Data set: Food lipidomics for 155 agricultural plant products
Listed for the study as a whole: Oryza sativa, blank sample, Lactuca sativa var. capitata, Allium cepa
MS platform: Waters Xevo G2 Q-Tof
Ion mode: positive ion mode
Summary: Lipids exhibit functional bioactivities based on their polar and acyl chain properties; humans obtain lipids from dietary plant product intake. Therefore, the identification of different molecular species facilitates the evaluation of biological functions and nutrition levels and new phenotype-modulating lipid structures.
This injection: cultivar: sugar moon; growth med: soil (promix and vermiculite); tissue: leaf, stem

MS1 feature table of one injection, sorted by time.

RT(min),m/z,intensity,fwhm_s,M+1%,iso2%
7.56,445.375,8.3e2,7,-,-
7.56,690.503,7.4e2,5,-,-
7.56,171.146,4.9e2,8,-,-
7.56,887.791,4.8e2,6,-,-
7.56,139.118,4.3e2,8,-,-
7.56,540.443,4.2e2,5,-,-
7.56,876.802,3.9e2,11,-,-
7.57,834.779,6.1e2,5,-,-
7.57,177.160,5.8e2,6,-,-
7.57,883.744,5.8e2,6,-,-
7.57,409.390,5.7e2,3,-,-
7.57,596.489,5.0e2,10,-,-
7.57,778.538,4.6e2,25,-,-
7.57,973.811,4.4e2,5,-,-
7.57,207.164,3.6e2,12,-,-
7.57,151.126,3.6e2,11,-,-
7.58,534.422,1.1e3,8,-,-
7.58,689.500,8.6e2,5,-,-
7.58,691.501,7.5e2,16,-,-
7.58,171.151,5.6e2,13,-,-
7.58,1038.878,4.5e2,6,-,-
7.58,543.501,4.3e2,14,-,-
7.58,783.564,4.2e2,9,-,-
7.58,156.140,4.1e2,15,-,-
7.58,707.680,3.4e2,5,-,-
7.59,688.496,1.0e3,34,-,-
7.59,149.026,7.6e2,9,-,-
7.59,392.287,6.9e2,25,-,-
7.59,139.124,6.4e2,8,-,-
7.59,745.593,6.4e2,9,61,-
7.59,927.762,4.7e2,5,-,-
7.59,569.432,4.0e2,13,-,-
7.59,895.561,3.8e2,7,-,-
7.59,301.219,3.6e2,4,-,-
7.59,573.491,3.6e2,12,-,-
7.59,875.798,3.5e2,4,-,-
7.60,391.335,1.4e3,6,-,-
7.60,758.576,1.4e3,15,37,32
7.60,543.490,6.3e2,17,-,-
7.60,792.588,3.8e2,8,-,-
7.60,137.135,3.5e2,5,-,-
7.60,167.036,3.2e2,5,-,-
7.60,792.565,1.4e3,7,-,-
7.60,188.959,1.4e3,25,-,-
7.60,756.557,1.1e3,18,-,-
7.60,427.379,6.8e2,8,-,-
7.60,183.146,5.5e2,12,-,-
7.60,114.094,4.6e2,23,-,-
7.60,780.574,3.8e2,9,-,-
7.61,1179.788,1.6e3,11,-,-
7.61,190.958,1.4e3,17,-,-
7.61,630.581,1.4e3,5,37,-
7.61,177.166,1.3e3,11,-,-
7.61,994.855,1.0e3,8,-,-
7.61,767.675,9.8e2,4,-,-
7.61,457.379,6.6e2,9,-,-
7.61,335.266,5.6e2,6,-,-
7.61,907.524,4.5e2,22,-,-
7.61,891.065,4.2e2,14,-,-
7.61,142.123,4.1e2,5,-,-
7.61,1039.906,3.8e2,9,-,-
7.64,1179.774,1.7e3,7,-,-
7.64,754.690,1.1e3,10,-,-
7.64,712.494,1.0e3,24,-,-
7.64,597.438,9.0e2,8,-,-
7.64,183.150,8.5e2,24,-,-
7.64,782.569,8.4e2,15,-,-
7.64,726.691,8.2e2,6,-,-
7.64,748.619,5.9e2,19,-,-
7.64,598.426,5.6e2,3,-,-
7.64,269.223,5.5e2,7,-,-
7.64,766.632,5.3e2,5,-,-
7.65,444.375,1.6e3,15,-,-
7.65,445.381,1.1e3,13,45,-
7.65,596.487,1.0e3,7,-,-
7.65,690.514,9.0e2,9,-,-
7.65,727.698,8.3e2,5,-,-
7.65,579.419,7.7e2,7,44,-
7.65,391.332,7.3e2,11,-,-
7.65,625.416,7.1e2,5,43,-
7.65,268.216,7.1e2,4,-,-
7.65,595.442,6.4e2,11,-,-
7.65,786.602,6.2e2,21,-,-
7.65,643.429,5.7e2,9,-,-
7.65,597.483,4.9e2,13,-,-
7.65,926.759,4.0e2,14,-,-
7.65,1545.212,3.4e2,7,-,-
7.67,782.719,1.6e3,7,-,-
7.67,551.423,1.0e3,9,40,-
7.67,792.700,8.3e2,9,39,-
7.67,908.534,4.7e2,7,-,-
7.67,873.586,4.3e2,19,-,-
7.67,347.273,3.7e2,11,-,-
7.70,942.813,1.1e3,6,-,-
7.70,984.820,9.9e2,9,93,-
7.70,765.642,9.2e2,11,-,-
7.70,998.824,7.5e2,6,-,-
7.70,882.761,6.5e2,9,-,-
7.70,747.594,5.4e2,11,-,-
7.70,890.049,5.0e2,7,-,-
7.73,1010.843,1.7e3,6,54,-
7.73,765.745,4.3e2,5,-,-
7.73,1025.842,3.7e2,9,-,-
7.78,752.762,4.4e2,8,-,-
7.78,807.749,3.4e2,12,-,-
7.80,818.716,1.3e3,6,-,-
7.83,881.728,1.6e3,7,-,-
7.83,427.367,5.1e2,17,-,-
7.83,713.483,4.2e2,15,-,-
7.83,767.750,4.1e2,14,-,-
7.85,177.164,1.2e3,8,-,-
7.85,155.118,8.0e2,32,-,-
7.85,327.305,6.1e2,6,-,-
7.85,760.574,4.9e2,8,-,-
7.85,792.565,4.7e2,15,-,-
7.89,882.749,1.5e3,12,45,-
7.89,203.175,7.8e2,14,-,-
7.89,207.153,4.3e2,9,-,-
7.89,151.119,3.9e2,19,-,-
7.89,895.528,3.3e2,15,-,-
7.93,1036.869,1.5e3,13,-,-
7.93,705.639,8.1e2,8,-,-
7.93,409.383,6.9e2,16,-,-
7.93,822.737,4.8e2,15,-,-
7.93,745.587,4.7e2,11,-,-
7.96,941.802,1.6e3,6,-,-
7.96,884.779,1.3e3,8,-,-
7.96,611.559,6.0e2,7,-,-
7.96,877.710,4.8e2,5,-,-
7.96,916.827,4.8e2,5,-,-
7.96,715.512,4.3e2,9,-,-
7.98,884.771,1.4e3,9,-,-
7.98,874.790,1.2e3,11,-,-
7.98,170.128,8.1e2,8,-,-
7.98,894.531,5.5e2,14,-,-
7.98,758.553,4.5e2,21,-,-
8.01,926.808,9.3e2,11,-,-
8.01,1036.898,6.3e2,9,-,-
8.01,167.032,3.4e2,10,-,-
8.03,677.678,1.1e3,6,31,-
8.03,1037.884,1.1e3,18,-,-
8.03,794.728,1.0e3,7,-,-
8.03,952.807,8.3e2,7,50,-
8.03,188.957,7.7e2,7,-,-
8.03,1026.868,5.9e2,8,-,-
8.03,794.694,5.0e2,9,-,-
8.03,903.740,4.4e2,4,-,-
8.03,859.763,3.4e2,7,-,-
8.05,1012.857,1.2e3,7,-,-
8.05,967.810,1.0e3,10,-,-
8.05,114.087,6.9e2,4,-,-
8.05,970.816,5.6e2,7,-,-
8.05,129.102,3.9e2,27,-,-
8.05,782.557,3.4e2,6,-,-
8.06,782.729,1.6e3,8,-,-
8.06,737.721,5.5e2,4,-,-
8.06,899.041,4.2e2,6,-,-
8.06,1008.846,4.2e2,10,-,-
8.06,836.753,3.6e2,8,-,-
8.08,1129.312,1.2e3,6,110,-
8.08,696.685,1.2e3,6,58,21
8.08,943.651,1.0e3,4,-,-
8.08,738.724,9.6e2,4,-,-
8.08,428.382,5.9e2,6,-,-
8.08,942.680,4.1e2,4,-,-
8.08,862.778,4.1e2,10,-,-
8.08,691.510,3.8e2,6,-,-
8.10,872.584,1.3e3,9,-,-
8.10,700.653,1.0e3,5,31,-
8.10,171.143,8.3e2,12,-,-
8.10,754.718,6.2e2,8,-,-
8.10,784.580,4.3e2,8,-,-
8.10,151.123,3.8e2,18,-,-
8.10,940.852,3.2e2,6,-,-
8.11,910.775,9.1e2,6,-,-
8.11,641.584,6.5e2,6,-,-
8.11,896.643,3.9e2,5,-,-
8.11,142.127,3.7e2,6,-,-
8.11,963.814,3.6e2,11,-,-
8.11,746.674,3.6e2,4,-,-
8.11,170.154,3.3e2,11,-,-
8.12,925.807,1.2e3,12,-,-
8.12,783.732,8.2e2,10,-,-
8.12,1012.848,8.2e2,6,-,-
8.12,301.218,3.4e2,8,-,-
8.13,940.832,8.8e2,6,-,-
8.13,758.564,5.8e2,9,-,-
8.13,1012.884,4.1e2,6,-,-
8.14,809.753,6.2e2,4,-,-
8.14,1069.361,5.6e2,5,-,-
8.14,1070.323,4.0e2,3,-,-
8.14,795.769,4.0e2,5,-,-
8.14,1240.942,3.3e2,3,-,-
8.14,876.800,3.1e2,12,-,-
8.15,170.130,1.3e3,18,-,-
8.15,409.441,1.1e3,5,-,-
8.15,1241.000,7.3e2,3,94,62
8.15,771.512,5.4e2,4,-,-
8.15,786.593,3.6e2,6,-,-
8.15,824.778,3.4e2,14,-,-
